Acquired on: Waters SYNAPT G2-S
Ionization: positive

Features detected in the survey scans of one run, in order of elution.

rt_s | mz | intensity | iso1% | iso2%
23 | 829.670 | 4.5e2 | - | -
23 | 794.711 | 3.1e2 | - | -
23 | 838.215 | 3.1e2 | - | -
23 | 539.159 | 2.8e2 | - | -
23 | 415.249 | 2.3e2 | - | -
26 | 509.355 | 4.6e2 | - | -
26 | 808.740 | 3.3e2 | - | -
31 | 119.089 | 3.1e2 | - | -
31 | 299.164 | 3.0e2 | - | -
31 | 362.370 | 3.0e2 | - | -
31 | 831.671 | 2.2e2 | - | -
31 | 179.120 | 2.1e2 | - | -
34 | 722.520 | 4.0e2 | - | -
34 | 365.136 | 3.7e2 | - | -
34 | 794.727 | 2.7e2 | - | -
34 | 343.295 | 2.6e2 | - | -
34 | 414.269 | 2.0e2 | - | -
38 | 804.251 | 5.3e2 | - | -
38 | 497.229 | 4.0e2 | - | -
38 | 136.941 | 3.2e2 | - | -
38 | 347.315 | 3.1e2 | - | -
38 | 468.387 | 3.0e2 | - | -
38 | 137.096 | 2.4e2 | - | -
38 | 694.186 | 2.2e2 | - | -
43 | 721.496 | 1.6e3 | - | -
43 | 380.296 | 4.2e2 | - | -
43 | 820.738 | 3.9e2 | - | -
43 | 253.145 | 3.2e2 | - | -
43 | 785.227 | 1.9e2 | - | -
46 | 334.338 | 1.3e3 | - | -
46 | 551.632 | 8.8e2 | - | -
46 | 522.598 | 4.7e2 | - | -
46 | 246.124 | 3.8e2 | - | -
46 | 162.091 | 3.4e2 | - | -
46 | 822.757 | 3.3e2 | - | -
46 | 696.436 | 3.2e2 | - | -
46 | 838.238 | 3.1e2 | - | -
46 | 175.133 | 3.1e2 | - | -
46 | 797.738 | 2.6e2 | - | -
46 | 485.302 | 2.2e2 | - | -
46 | 811.754 | 2.0e2 | - | -
51 | 342.014 | 6.2e2 | - | -
51 | 711.208 | 3.7e2 | - | -
51 | 783.139 | 3.6e2 | - | -
51 | 343.015 | 3.5e2 | - | -
51 | 331.151 | 3.2e2 | - | -
51 | 782.724 | 3.2e2 | - | -
51 | 327.382 | 3.2e2 | - | -
51 | 373.065 | 3.0e2 | - | -
51 | 505.102 | 2.7e2 | - | -
51 | 750.561 | 2.0e2 | - | -
51 | 129.103 | 1.8e2 | - | -
54 | 305.159 | 5.5e2 | - | -
54 | 289.143 | 5.5e2 | - | -
54 | 768.700 | 2.6e2 | - | -
59 | 763.207 | 8.4e2 | - | -
59 | 114.894 | 7.6e2 | - | -
59 | 837.249 | 3.5e2 | - | -
59 | 585.288 | 3.0e2 | - | -
59 | 173.079 | 3.0e2 | - | -
59 | 843.673 | 2.8e2 | - | -
59 | 367.156 | 2.7e2 | - | -
79 | 149.097 | 1.5e3 | - | -
88 | 363.306 | 1.6e3 | - | -
125 | 836.592 | 1.6e3 | - | -
125 | 813.494 | 1.6e3 | - | -
125 | 838.605 | 1.2e3 | - | -
125 | 118.087 | 1.1e3 | - | -
130 | 841.621 | 1.3e3 | - | -
130 | 137.065 | 1.2e3 | - | -
130 | 755.535 | 1.0e3 | - | -
134 | 842.634 | 1.2e3 | - | -
134 | 813.616 | 9.2e2 | - | -
134 | 798.565 | 8.6e2 | - | -
134 | 221.084 | 7.8e2 | - | -
134 | 486.502 | 7.5e2 | - | -
139 | 779.537 | 1.4e3 | - | -
139 | 769.554 | 1.2e3 | - | -
139 | 785.490 | 1.1e3 | - | -
139 | 632.403 | 1.1e3 | - | -
139 | 417.335 | 7.5e2 | - | -
142 | 803.540 | 1.3e3 | - | -
142 | 817.576 | 1.1e3 | - | -
142 | 707.128 | 1.1e3 | - | -
142 | 445.291 | 8.5e2 | - | -
142 | 103.956 | 7.7e2 | - | -
147 | 824.550 | 1.6e3 | - | -
147 | 733.557 | 1.4e3 | - | -
147 | 741.465 | 1.4e3 | - | -
147 | 767.535 | 1.3e3 | - | -
147 | 622.409 | 1.1e3 | - | -
147 | 399.324 | 9.5e2 | - | -
147 | 448.341 | 8.8e2 | - | -
147 | 650.435 | 8.8e2 | - | -
147 | 334.337 | 7.9e2 | - | -
147 | 495.259 | 7.8e2 | - | -
151 | 556.374 | 1.4e3 | - | -
151 | 646.407 | 1.3e3 | - | -
151 | 848.568 | 1.2e3 | 74 | -
151 | 830.510 | 1.0e3 | - | -
151 | 706.131 | 1.0e3 | - | -
154 | 279.093 | 1.6e3 | - | -
154 | 606.373 | 1.6e3 | 45 | -
154 | 534.226 | 8.8e2 | - | -
154 | 538.164 | 8.0e2 | - | -
159 | 650.396 | 1.4e3 | - | -
159 | 620.389 | 9.3e2 | - | -
159 | 191.143 | 9.1e2 | - | -
159 | 632.394 | 8.4e2 | - | -
159 | 678.429 | 7.9e2 | - | -
163 | 340.269 | 1.1e3 | - | -
163 | 326.378 | 8.9e2 | - | -
168 | 796.528 | 1.5e3 | - | -
168 | 484.295 | 1.5e3 | - | -
168 | 181.170 | 9.9e2 | - | -
168 | 342.172 | 9.5e2 | - | -
168 | 257.189 | 9.0e2 | - | -
168 | 159.008 | 8.5e2 | - | -
168 | 258.278 | 8.0e2 | - | -
171 | 368.189 | 1.6e3 | - | -
171 | 846.535 | 1.4e3 | - | -
171 | 560.251 | 1.4e3 | - | -
171 | 234.148 | 1.2e3 | - | -
171 | 143.030 | 9.8e2 | - | -
171 | 413.305 | 6.2e2 | - | -
176 | 550.626 | 1.4e3 | - | -
176 | 308.185 | 8.4e2 | - | -
176 | 572.368 | 7.3e2 | - | -
176 | 604.359 | 6.9e2 | - | -
180 | 762.592 | 6.4e2 | - | -
184 | 550.383 | 1.6e3 | - | -
184 | 550.330 | 1.2e3 | - | -
184 | 552.399 | 1.2e3 | - | -
184 | 526.329 | 8.6e2 | - | -
188 | 566.318 | 1.0e3 | - | -
188 | 206.108 | 9.2e2 | - | -
188 | 538.384 | 9.0e2 | - | -
188 | 540.250 | 8.1e2 | - | -
197 | 267.210 | 9.5e2 | - | -
197 | 785.591 | 7.7e2 | - | -
197 | 463.165 | 5.6e2 | - | -
201 | 504.343 | 1.7e3 | - | -
201 | 213.127 | 1.7e3 | - | -
201 | 480.246 | 1.7e3 | - | -
201 | 613.180 | 1.6e3 | - | -
201 | 205.101 | 1.5e3 | - | -
201 | 294.230 | 1.4e3 | - | -
201 | 247.148 | 1.3e3 | - | -
201 | 163.112 | 1.2e3 | - | -
201 | 521.271 | 1.1e3 | - | -
201 | 575.350 | 1.1e3 | - | -
201 | 169.084 | 9.2e2 | - | -
201 | 217.158 | 8.5e2 | - | -
201 | 328.157 | 7.7e2 | - | -
201 | 128.018 | 6.8e2 | - | -
206 | 300.126 | 1.6e3 | - | -
206 | 508.339 | 1.5e3 | - | -
206 | 144.092 | 1.3e3 | - | -
206 | 310.260 | 1.3e3 | - | -
206 | 219.117 | 1.2e3 | - | -
206 | 278.198 | 1.1e3 | - | -
206 | 242.162 | 1.1e3 | - | -
206 | 275.178 | 1.1e3 | - | -
206 | 504.296 | 7.6e2 | - | -
206 | 202.078 | 7.0e2 | - | -
206 | 203.085 | 6.7e2 | - | -
206 | 240.269 | 6.6e2 | - | -
209 | 452.283 | 1.2e3 | - | -
209 | 666.387 | 1.1e3 | - | -
209 | 326.965 | 1.1e3 | - | -
209 | 307.241 | 9.9e2 | - | -
209 | 239.144 | 8.8e2 | - | -
209 | 209.174 | 7.6e2 | - | -
209 | 225.127 | 7.4e2 | - | -
209 | 462.319 | 5.1e2 | - | -
213 | 502.258 | 1.5e3 | - | -
213 | 172.121 | 9.5e2 | - | -
213 | 254.199 | 9.1e2 | - | -
213 | 508.372 | 9.1e2 | - | -
213 | 266.999 | 8.9e2 | - | -
213 | 413.302 | 7.3e2 | - | -
213 | 339.289 | 7.3e2 | - | -
218 | 127.055 | 1.2e3 | - | -
218 | 808.582 | 1.2e3 | - | -
218 | 481.329 | 9.7e2 | - | -
218 | 600.506 | 9.0e2 | - | -
218 | 341.304 | 8.0e2 | - | -
218 | 274.110 | 7.2e2 | - | -
218 | 513.268 | 6.7e2 | - | -
218 | 231.174 | 6.6e2 | - | -
218 | 283.240 | 6.3e2 | - | -
218 | 503.106 | 5.8e2 | - | -
221 | 482.357 | 1.5e3 | - | -
221 | 625.517 | 1.5e3 | - | -
221 | 105.070 | 1.4e3 | - | -
221 | 297.045 | 1.3e3 | - | -
221 | 160.120 | 1.3e3 | - | -
221 | 478.292 | 1.2e3 | - | -
221 | 233.132 | 1.1e3 | - | -
221 | 269.189 | 1.1e3 | - | -
221 | 837.234 | 1.0e3 | - | -
221 | 357.067 | 8.2e2 | - | -
221 | 464.313 | 7.8e2 | - | -
221 | 262.110 | 7.5e2 | - | -
221 | 107.086 | 7.1e2 | - | -
221 | 257.113 | 6.6e2 | - | -
226 | 436.281 | 1.5e3 | - | -
226 | 632.402 | 1.2e3 | - | -
226 | 357.012 | 1.2e3 | - | -
226 | 302.141 | 1.1e3 | - | -
226 | 119.036 | 8.4e2 | - | -
226 | 289.195 | 6.6e2 | - | -
226 | 268.978 | 6.3e2 | - | -
226 | 479.295 | 6.2e2 | - | -
226 | 481.208 | 6.0e2 | - | -
230 | 783.392 | 1.6e3 | - | -
230 | 252.183 | 9.8e2 | - | -
230 | 207.032 | 9.3e2 | - | -
230 | 294.205 | 7.3e2 | - | -
230 | 145.065 | 5.0e2 | - | -
235 | 650.388 | 1.6e3 | - | -
235 | 313.273 | 1.3e3 | - | -
235 | 373.271 | 1.0e3 | - | -
235 | 282.051 | 9.5e2 | - | -
235 | 220.124 | 9.2e2 | - | -
235 | 133.064 | 8.4e2 | - | -
235 | 779.158 | 7.7e2 | - | -
235 | 142.087 | 7.0e2 | - | -
235 | 782.148 | 6.7e2 | - | -
235 | 462.925 | 5.1e2 | - | -
238 | 705.131 | 1.4e3 | - | -
238 | 302.195 | 1.3e3 | - | -
238 | 575.355 | 1.2e3 | - | -
238 | 395.255 | 1.0e3 | - | -
238 | 113.035 | 9.2e2 | - | -
238 | 327.077 | 7.6e2 | - | -
238 | 710.204 | 6.2e2 | - | -
238 | 538.242 | 6.1e2 | - | -
238 | 195.157 | 5.3e2 | - | -
242 | 186.112 | 1.6e3 | - | -
242 | 209.171 | 1.2e3 | - | -
242 | 254.117 | 8.7e2 | - | -
242 | 526.379 | 8.1e2 | - | -
242 | 486.502 | 7.1e2 | - | -
242 | 463.061 | 7.0e2 | - | -
242 | 787.600 | 6.3e2 | - | -
242 | 342.017 | 6.2e2 | - | -
242 | 480.757 | 6.1e2 | - | -
247 | 484.246 | 1.4e3 | - | -
247 | 595.209 | 1.1e3 | - | -
247 | 316.157 | 1.1e3 | - | -
247 | 340.157 | 1.1e3 | - | -
247 | 603.366 | 1.0e3 | - | -
247 | 500.221 | 9.4e2 | - | -
247 | 239.142 | 6.4e2 | - | -
247 | 251.046 | 6.2e2 | - | -
247 | 503.262 | 5.8e2 | - | -
247 | 266.197 | 5.6e2 | - | -
250 | 189.070 | 1.3e3 | - | -
250 | 463.236 | 1.2e3 | - | -
250 | 558.253 | 1.1e3 | - | -
250 | 463.199 | 1.0e3 | - | -
250 | 201.127 | 8.5e2 | - | -
250 | 463.097 | 8.2e2 | - | -
250 | 429.299 | 7.9e2 | - | -
250 | 406.203 | 7.3e2 | - | -
250 | 149.133 | 6.7e2 | - | -
250 | 189.164 | 6.4e2 | - | -
250 | 258.278 | 4.8e2 | - | -
255 | 149.024 | 1.5e3 | - | -
255 | 176.062 | 1.5e3 | - | -
255 | 117.070 | 1.5e3 | - | -
255 | 189.127 | 1.4e3 | - | -
255 | 126.047 | 1.4e3 | - | -
255 | 150.047 | 1.4e3 | - | -
255 | 267.174 | 1.3e3 | - | -
255 | 130.077 | 1.2e3 | - | -
255 | 408.219 | 1.1e3 | - | -
255 | 248.095 | 1.1e3 | - | -
255 | 177.069 | 1.0e3 | - | -
255 | 116.059 | 1.0e3 | - | -
255 | 222.138 | 9.2e2 | - | -
255 | 149.096 | 9.1e2 | - | -
255 | 203.143 | 8.8e2 | - | -
255 | 151.054 | 8.4e2 | - | -
255 | 689.195 | 7.4e2 | - | -
255 | 411.228 | 6.6e2 | - | -
255 | 612.300 | 5.1e2 | - | -
259 | 540.273 | 1.5e3 | - | -
259 | 163.055 | 1.3e3 | - | -
259 | 250.168 | 1.1e3 | - | -
259 | 498.316 | 1.1e3 | - | -
259 | 191.143 | 1.1e3 | - | -
259 | 234.139 | 1.1e3 | - | -
259 | 429.087 | 9.4e2 | - | -
259 | 664.455 | 8.8e2 | - | -
259 | 463.217 | 8.5e2 | - | -
259 | 416.037 | 8.3e2 | - | -
259 | 343.992 | 7.7e2 | - | -
259 | 164.061 | 7.6e2 | - | -
259 | 203.085 | 6.7e2 | - | -
259 | 292.213 | 6.0e2 | - | -
264 | 380.187 | 8.6e2 | - | -
264 | 481.244 | 8.3e2 | - | -
264 | 221.084 | 7.9e2 | - | -
264 | 463.086 | 7.9e2 | - | -
264 | 705.120 | 7.6e2 | - | -
264 | 481.144 | 6.7e2 | - | -
267 | 356.069 | 1.4e3 | - | -
267 | 186.136 | 1.3e3 | - | -
267 | 463.162 | 8.5e2 | - | -
267 | 614.181 | 6.7e2 | - | -
267 | 327.267 | 6.7e2 | - | -
271 | 482.347 | 1.2e3 | - | -
271 | 674.315 | 1.0e3 | - | -
271 | 273.084 | 1.0e3 | - | -
271 | 411.288 | 7.8e2 | - | -
271 | 135.067 | 7.4e2 | - | -
271 | 235.013 | 6.9e2 | - | -
271 | 365.156 | 6.1e2 | - | -
271 | 690.282 | 5.6e2 | - | -
271 | 166.159 | 4.1e2 | - | -
276 | 159.028 | 1.2e3 | - | -
276 | 784.580 | 5.2e2 | - | -
279 | 722.504 | 9.1e2 | - | -
279 | 175.002 | 9.1e2 | - | -
279 | 311.200 | 7.6e2 | - | -
279 | 725.227 | 7.1e2 | - | -
279 | 447.307 | 5.2e2 | - | -
279 | 325.211 | 5.2e2 | - | -
279 | 277.105 | 4.9e2 | - | -
284 | 665.366 | 1.6e3 | - | -
284 | 596.298 | 9.6e2 | - | -
284 | 297.217 | 7.8e2 | - | -
284 | 650.168 | 6.1e2 | - | -
284 | 664.366 | 5.7e2 | - | -
284 | 206.117 | 5.7e2 | - | -
284 | 452.285 | 4.7e2 | - | -
288 | 502.293 | 8.6e2 | - | -
288 | 272.172 | 5.5e2 | - | -
288 | 652.162 | 5.3e2 | - | -
288 | 346.311 | 3.8e2 | - | -
293 | 688.205 | 1.0e3 | - | -
293 | 283.047 | 8.0e2 | - | -
293 | 652.405 | 7.2e2 | - | -
293 | 503.106 | 6.0e2 | - | -
293 | 415.251 | 4.0e2 | - | -
293 | 595.213 | 3.6e2 | - | -
296 | 448.049 | 1.4e3 | - | -
296 | 499.056 | 1.4e3 | - | -
296 | 501.052 | 1.3e3 | - | -
296 | 336.054 | 9.6e2 | - | -
296 | 407.278 | 8.5e2 | - | -
296 | 371.064 | 6.1e2 | - | -
296 | 474.328 | 5.1e2 | - | -
300 | 414.301 | 9.4e2 | - | -
300 | 297.185 | 8.4e2 | - | -
300 | 245.152 | 7.6e2 | - | -
300 | 327.200 | 6.9e2 | - | -
300 | 519.986 | 6.0e2 | - | -
300 | 271.204 | 5.9e2 | - | -
300 | 464.984 | 4.9e2 | - | -
305 | 429.260 | 1.4e3 | - | -
305 | 307.241 | 8.6e2 | - | -
305 | 154.073 | 6.5e2 | - | -
305 | 512.265 | 6.0e2 | - | -
305 | 172.097 | 4.9e2 | - | -
305 | 459.473 | 4.7e2 | - | -
305 | 126.091 | 4.5e2 | - | -
308 | 473.324 | 1.3e3 | - | -
308 | 455.315 | 7.2e2 | - | -
308 | 370.243 | 7.1e2 | - | -
308 | 521.336 | 4.3e2 | - | -
313 | 514.531 | 1.3e3 | - | -
313 | 192.138 | 6.8e2 | - | -
313 | 549.317 | 5.7e2 | - | -
313 | 417.033 | 5.4e2 | - | -
313 | 177.113 | 4.9e2 | - | -
313 | 261.131 | 4.6e2 | - | -
317 | 308.184 | 1.3e3 | - | -
317 | 550.627 | 1.3e3 | - | -
317 | 181.170 | 1.1e3 | - | -
317 | 175.002 | 9.5e2 | - | -
317 | 234.963 | 9.3e2 | - | -
317 | 212.237 | 7.8e2 | - | -
317 | 680.364 | 7.5e2 | - | -
317 | 277.103 | 6.6e2 | - | -
317 | 267.172 | 4.9e2 | - | -
317 | 724.098 | 4.6e2 | - | -
317 | 124.088 | 4.5e2 | - | -
321 | 284.331 | 1.7e3 | - | -
321 | 188.037 | 1.3e3 | - | -
321 | 240.268 | 1.2e3 | - | -
321 | 258.279 | 1.2e3 | - | -
321 | 258.170 | 9.3e2 | - | -
321 | 334.337 | 8.9e2 | - | -
321 | 780.147 | 8.1e2 | - | -
321 | 112.896 | 7.8e2 | - | -
321 | 613.186 | 7.6e2 | - | -
321 | 214.253 | 6.9e2 | - | -
